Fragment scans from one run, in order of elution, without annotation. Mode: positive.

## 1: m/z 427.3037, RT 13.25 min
90.976	18%
135.039	6%
177.113	7%
186.075	6%
190.899	11%
258.896	6%
283.269	6%
296.017	10%
335.136	7%
343.765	6%
356.916	7%
369.004	9%
425.295	15%
427.301	100%

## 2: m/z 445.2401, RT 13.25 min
80.946	11%
107.948	7%
180.907	6%
180.973	6%
205.018	7%
205.081	6%
206.891	6%
242.069	8%
247.016	8%
341.192	14%
425.397	10%
443.293	16%
443.338	33%
445.245	100%

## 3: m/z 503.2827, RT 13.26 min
106.946	6%
163.000	6%
164.052	8%
165.041	6%
165.914	6%
205.011	7%
214.066	8%
238.238	8%
241.098	8%
290.840	6%
457.279	13%
459.350	6%
501.341	18%
503.283	100%

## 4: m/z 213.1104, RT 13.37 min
130.087	39%
170.950	13%
210.868	5%
213.110	100%

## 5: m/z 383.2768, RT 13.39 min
80.949	8%
184.889	6%
190.873	5%
268.301	10%
283.148	7%
341.189	7%
349.155	7%
351.788	7%
381.237	9%
383.280	100%

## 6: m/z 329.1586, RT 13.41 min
80.949	9%
222.864	9%
225.111	6%
230.893	8%
235.893	10%
240.113	6%
263.889	30%
264.903	10%
279.910	9%
281.906	11%
285.872	6%
303.928	8%
327.202	10%
329.157	100%

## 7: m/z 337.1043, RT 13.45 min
90.978	8%
115.963	10%
123.050	10%
165.926	7%
171.064	7%
218.920	7%
221.880	7%
247.166	7%
251.047	8%
251.078	8%
274.843	9%
294.989	7%
321.321	7%
337.107	100%

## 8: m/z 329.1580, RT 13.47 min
118.963	8%
134.989	7%
170.101	6%
175.018	8%
179.887	7%
207.135	7%
235.897	12%
236.896	10%
264.894	10%
280.911	11%
281.901	40%
284.814	9%
285.910	15%
329.156	100%

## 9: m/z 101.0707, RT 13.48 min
89.001	9%
101.070	100%

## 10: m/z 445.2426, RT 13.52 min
80.948	5%
189.000	6%
204.921	4%
234.064	5%
248.051	7%
259.241	5%
275.979	4%
279.085	5%
282.863	4%
283.122	4%
399.239	13%
442.288	6%
443.332	40%
445.239	100%

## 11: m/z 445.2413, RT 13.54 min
80.948	4%
133.986	6%
177.165	4%
217.086	5%
278.832	5%
311.887	5%
311.997	8%
341.198	5%
342.780	4%
359.201	5%
393.085	4%
396.809	4%
443.342	18%
445.239	100%

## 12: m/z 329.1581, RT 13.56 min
162.912	17%
215.130	11%
231.889	9%
253.018	10%
260.882	9%
263.890	25%
265.890	14%
271.120	10%
281.902	38%
283.153	16%
316.696	12%
327.213	11%
327.266	13%
329.156	100%

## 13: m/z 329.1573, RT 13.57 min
90.977	14%
116.970	8%
158.966	9%
230.891	9%
237.072	7%
262.890	17%
263.888	20%
280.905	13%
281.904	15%
284.061	9%
287.899	11%
298.850	8%
323.893	8%
329.160	100%

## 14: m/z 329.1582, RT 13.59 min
90.980	11%
91.044	16%
162.909	12%
212.885	13%
217.879	18%
222.869	11%
232.873	11%
235.896	13%
261.900	11%
263.892	30%
281.899	26%
286.907	15%
302.186	10%
329.159	100%

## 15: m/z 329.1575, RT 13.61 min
90.973	6%
135.004	9%
225.056	6%
225.119	8%
260.990	6%
263.888	6%
264.902	9%
270.272	5%
280.939	6%
281.901	11%
282.851	8%
284.813	8%
286.904	12%
329.157	100%

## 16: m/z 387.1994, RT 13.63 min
132.988	5%
171.147	5%
181.052	5%
202.987	5%
216.927	5%
237.093	5%
282.002	4%
295.112	4%
341.193	11%
363.978	5%
385.147	4%
385.254	35%
385.293	8%
387.200	100%

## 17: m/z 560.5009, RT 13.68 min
177.119	3%
277.042	2%
282.274	3%
368.358	3%
381.061	4%
390.956	2%
411.256	3%
446.057	2%
457.271	3%
463.009	3%
496.006	2%
515.314	5%
546.506	3%
560.505	100%

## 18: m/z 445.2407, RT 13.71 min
107.966	4%
135.003	3%
155.148	4%
276.951	5%
279.152	4%
342.784	3%
359.307	4%
399.234	9%
400.706	3%
437.034	5%
442.713	3%
443.293	5%
443.339	13%
445.240	100%

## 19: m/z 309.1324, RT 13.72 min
80.948	34%
133.085	7%
138.909	12%
140.912	12%
157.009	7%
184.891	9%
202.094	8%
220.091	8%
256.271	7%
261.145	8%
282.843	7%
307.152	9%
307.223	9%
309.131	100%

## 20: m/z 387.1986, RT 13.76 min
90.974	5%
154.129	5%
190.896	8%
197.045	9%
272.911	4%
282.276	6%
320.932	5%
323.962	5%
341.205	5%
342.771	6%
343.996	8%
368.252	5%
385.258	44%
387.200	100%

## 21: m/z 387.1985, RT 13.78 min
82.945	5%
90.977	4%
136.082	4%
216.927	5%
237.222	3%
283.152	4%
328.914	4%
341.143	5%
341.190	9%
346.719	6%
363.112	4%
367.294	5%
385.254	32%
387.202	100%

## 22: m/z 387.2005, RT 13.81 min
90.979	8%
99.081	4%
135.010	6%
143.959	4%
217.055	5%
217.082	4%
218.922	5%
220.008	6%
338.331	4%
341.200	7%
367.294	5%
385.148	6%
385.252	43%
387.200	100%

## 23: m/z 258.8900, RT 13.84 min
90.057	3%
90.977	100%
97.107	3%
176.877	3%
187.101	3%
190.902	8%
190.968	4%
239.254	2%
240.277	3%
241.277	3%
257.071	4%
257.105	7%
257.139	20%
257.269	11%

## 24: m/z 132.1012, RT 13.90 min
86.098	96%
88.004	29%
89.001	38%
97.011	100%
107.012	26%
111.021	45%
115.963	12%
117.959	23%
121.967	42%
132.104	76%

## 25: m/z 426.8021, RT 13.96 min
90.975	100%
135.004	15%
190.902	19%
226.950	12%
236.069	14%
241.047	11%
245.074	12%
256.981	12%
258.895	32%
260.944	12%
269.000	11%
352.832	12%
424.457	14%
425.275	14%

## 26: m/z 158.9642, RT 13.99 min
90.977	100%
158.963	26%

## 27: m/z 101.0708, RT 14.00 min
98.105	4%
101.071	100%

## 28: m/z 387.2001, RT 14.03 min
90.976	9%
182.977	4%
184.853	5%
190.913	5%
190.962	6%
216.918	8%
283.152	9%
324.903	4%
329.066	5%
341.189	17%
349.268	7%
385.256	39%
385.312	5%
387.197	100%

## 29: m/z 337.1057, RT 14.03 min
103.078	9%
114.092	8%
148.090	9%
151.099	10%
190.903	6%
220.143	7%
291.120	8%
294.963	6%
297.077	8%
309.250	6%
319.238	8%
335.191	9%
335.261	6%
337.108	100%

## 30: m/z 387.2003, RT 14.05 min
80.947	14%
90.975	6%
135.007	6%
216.923	6%
282.821	4%
341.159	6%
341.192	16%
342.775	4%
344.231	4%
367.242	4%
379.957	4%
384.876	4%
385.259	49%
387.199	100%

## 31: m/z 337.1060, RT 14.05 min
80.943	8%
90.976	11%
107.962	24%
140.974	11%
154.880	14%
186.115	7%
210.105	10%
220.861	9%
231.146	13%
300.809	15%
301.019	7%
335.096	7%
335.227	7%
337.110	100%

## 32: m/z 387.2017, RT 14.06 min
90.973	8%
140.960	7%
169.090	5%
216.919	13%
219.059	5%
323.960	5%
327.166	5%
338.851	5%
341.197	18%
343.969	5%
368.996	5%
385.217	11%
385.261	36%
387.199	100%

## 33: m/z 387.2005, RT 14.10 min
80.944	5%
82.944	6%
158.975	6%
188.080	4%
190.898	4%
216.923	9%
217.064	4%
316.895	4%
341.195	9%
342.761	5%
345.086	6%
354.136	4%
385.261	37%
387.198	100%

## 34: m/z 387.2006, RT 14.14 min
80.946	13%
115.963	5%
158.963	5%
180.191	5%
216.979	6%
218.920	8%
220.061	7%
257.148	10%
339.346	6%
341.196	8%
372.239	6%
385.256	33%
385.291	17%
387.202	100%

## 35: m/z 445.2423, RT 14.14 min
80.948	8%
90.972	4%
133.090	4%
158.952	3%
184.076	3%
190.909	3%
216.934	4%
243.024	3%
282.902	4%
342.777	4%
399.238	5%
443.277	4%
443.341	11%
445.241	100%

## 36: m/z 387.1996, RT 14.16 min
80.948	10%
82.944	6%
90.975	7%
115.963	6%
216.918	9%
259.136	5%
319.277	7%
327.041	5%
368.898	6%
383.793	6%
385.208	5%
385.257	40%
385.375	6%
387.197	100%

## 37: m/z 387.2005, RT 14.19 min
80.948	9%
135.002	4%
139.112	6%
154.170	5%
184.886	7%
216.926	9%
218.995	7%
220.963	4%
341.200	10%
367.011	7%
385.217	12%
385.253	46%
385.295	24%
387.196	100%

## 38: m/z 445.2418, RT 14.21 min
80.949	6%
184.888	5%
205.992	6%
208.910	5%
238.907	8%
240.891	4%
248.803	5%
280.253	5%
283.161	5%
330.172	5%
419.973	5%
443.268	14%
443.336	17%
445.245	100%

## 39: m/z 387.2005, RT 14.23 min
80.946	8%
87.043	5%
90.977	6%
95.066	6%
135.006	6%
150.978	5%
176.957	6%
202.903	6%
216.827	7%
284.807	6%
341.195	7%
385.215	8%
385.260	34%
387.197	100%

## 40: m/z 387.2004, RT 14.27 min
80.949	5%
90.979	5%
135.005	8%
164.993	4%
216.920	5%
252.983	5%
281.188	6%
283.157	4%
303.826	5%
341.190	10%
343.199	6%
385.254	27%
385.291	13%
387.200	100%

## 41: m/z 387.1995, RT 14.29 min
153.054	6%
162.037	6%
184.897	6%
216.896	7%
216.924	8%
255.061	13%
284.817	8%
304.985	10%
341.189	16%
346.780	8%
361.848	8%
385.206	13%
385.259	87%
387.197	100%

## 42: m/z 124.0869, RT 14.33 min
122.959	1%
123.047	2%
123.062	2%
123.092	14%
123.964	4%
124.038	2%
124.087	100%

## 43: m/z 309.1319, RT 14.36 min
80.946	13%
82.944	8%
90.978	8%
138.904	9%
140.970	9%
175.952	9%
190.905	7%
226.956	12%
250.041	8%
251.164	8%
268.148	8%
288.839	7%
291.146	6%
309.132	100%

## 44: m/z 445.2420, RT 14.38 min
80.948	7%
90.975	5%
107.969	7%
170.965	6%
216.925	13%
274.909	5%
341.192	8%
357.180	4%
390.199	5%
390.703	4%
399.234	6%
443.300	7%
443.337	7%
445.242	100%

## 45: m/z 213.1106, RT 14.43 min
129.854	6%
130.080	7%
130.098	23%
131.043	9%
170.193	9%
187.052	8%
213.111	100%

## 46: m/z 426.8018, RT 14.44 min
90.974	100%
183.049	33%
184.888	69%
190.894	32%
216.929	42%
226.950	77%
230.993	35%
253.002	32%
258.945	64%
304.226	44%
312.830	53%
383.233	33%
384.077	47%
425.181	38%

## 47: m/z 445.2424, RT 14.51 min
80.946	28%
88.048	9%
106.944	8%
130.999	7%
208.950	7%
214.205	12%
245.105	11%
262.913	9%
355.690	9%
399.233	9%
404.905	10%
443.272	10%
443.330	24%
445.238	100%

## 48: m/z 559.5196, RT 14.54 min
218.915	3%
226.953	3%
232.060	3%
285.008	3%
311.183	3%
342.775	3%
354.892	6%
357.033	3%
411.279	3%
420.884	6%
430.912	4%
479.018	3%
556.372	3%
559.521	100%

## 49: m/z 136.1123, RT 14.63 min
117.960	11%
119.958	8%
136.111	100%

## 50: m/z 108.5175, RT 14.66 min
88.000	28%
97.012	64%
98.012	100%
106.004	27%
106.097	15%
107.007	24%

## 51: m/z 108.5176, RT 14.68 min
85.008	9%
86.007	27%
87.006	41%
90.948	13%
95.012	20%
96.010	55%
97.009	34%
98.013	100%
98.955	7%
100.019	10%
103.008	8%
105.000	7%
105.020	17%
106.014	17%

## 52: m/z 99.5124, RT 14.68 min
79.000	2%
87.004	13%
88.004	21%
89.005	1%
94.941	2%
96.008	4%
97.010	100%
98.008	13%

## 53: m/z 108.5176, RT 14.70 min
77.997	5%
86.007	3%
87.005	100%
88.003	6%
90.947	6%
95.013	8%
95.031	7%
96.009	67%
97.010	2%
97.035	3%
98.014	39%
102.972	4%
105.014	20%
106.012	3%

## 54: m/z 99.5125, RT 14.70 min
78.998	6%
83.998	3%
87.005	42%
88.004	40%
89.001	5%
90.948	6%
92.952	4%
93.000	3%
96.010	34%
97.011	100%
98.006	13%

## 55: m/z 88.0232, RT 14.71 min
77.002	14%
77.999	15%
86.009	100%
86.055	16%

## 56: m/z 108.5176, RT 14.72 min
77.999	5%
83.079	3%
86.006	16%
87.004	75%
90.947	5%
93.032	4%
95.010	7%
95.033	6%
96.010	100%
97.009	5%
98.014	29%
99.012	7%
105.017	21%
107.017	5%

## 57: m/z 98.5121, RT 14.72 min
74.937	7%
86.005	12%
87.004	82%
87.992	5%
90.950	6%
95.000	10%
96.009	100%

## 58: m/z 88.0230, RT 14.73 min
74.937	54%
77.994	70%
86.006	100%

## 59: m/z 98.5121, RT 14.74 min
79.000	2%
82.015	2%
86.008	4%
87.004	69%
88.003	2%
90.006	2%
90.949	2%
95.011	5%
95.977	2%
96.009	100%
97.010	26%

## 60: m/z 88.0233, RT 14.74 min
74.942	15%
77.999	12%
86.006	100%
88.024	28%

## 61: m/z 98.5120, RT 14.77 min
77.999	5%
82.996	1%
86.007	8%
87.004	90%
87.109	1%
88.006	3%
90.950	6%
91.101	2%
91.886	1%
95.014	5%
95.986	2%
96.009	100%
96.105	2%
97.010	8%

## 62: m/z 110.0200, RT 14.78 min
77.999	6%
86.007	8%
87.004	100%
88.004	2%
95.012	5%
96.009	81%
97.010	4%
98.013	15%
99.013	31%
99.949	3%
105.015	10%
106.014	4%
108.020	3%
110.020	10%

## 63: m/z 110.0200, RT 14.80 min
77.999	7%
86.006	8%
87.004	100%
95.012	7%
96.009	87%
97.010	3%
98.014	14%
99.014	33%
99.946	3%
105.015	7%
106.015	3%
107.017	3%
108.019	3%
110.020	7%

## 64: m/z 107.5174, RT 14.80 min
79.911	6%
84.016	11%
86.007	86%
87.005	35%
88.954	7%
89.953	12%
94.010	6%
94.928	9%
95.012	100%
98.013	11%
104.018	18%

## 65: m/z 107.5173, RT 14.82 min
85.945	5%
86.006	21%
87.005	31%
88.932	6%
95.012	100%
96.010	15%
98.018	29%
99.008	5%

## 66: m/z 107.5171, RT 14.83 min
85.013	37%
86.007	100%
86.999	34%
93.019	25%
94.011	22%
95.010	54%
95.031	8%
96.012	45%
98.014	37%
100.943	23%
104.018	51%

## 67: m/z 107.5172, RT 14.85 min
78.001	17%
78.937	11%
86.006	84%
87.005	26%
90.947	13%
92.882	8%
93.018	55%
94.997	19%
95.011	100%
95.997	17%
96.011	54%
99.948	11%
104.018	30%
105.016	21%

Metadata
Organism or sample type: Mus musculus
Instrument: maXis
Material: fetal intestine
Project: CalTech murine model autism study
Repository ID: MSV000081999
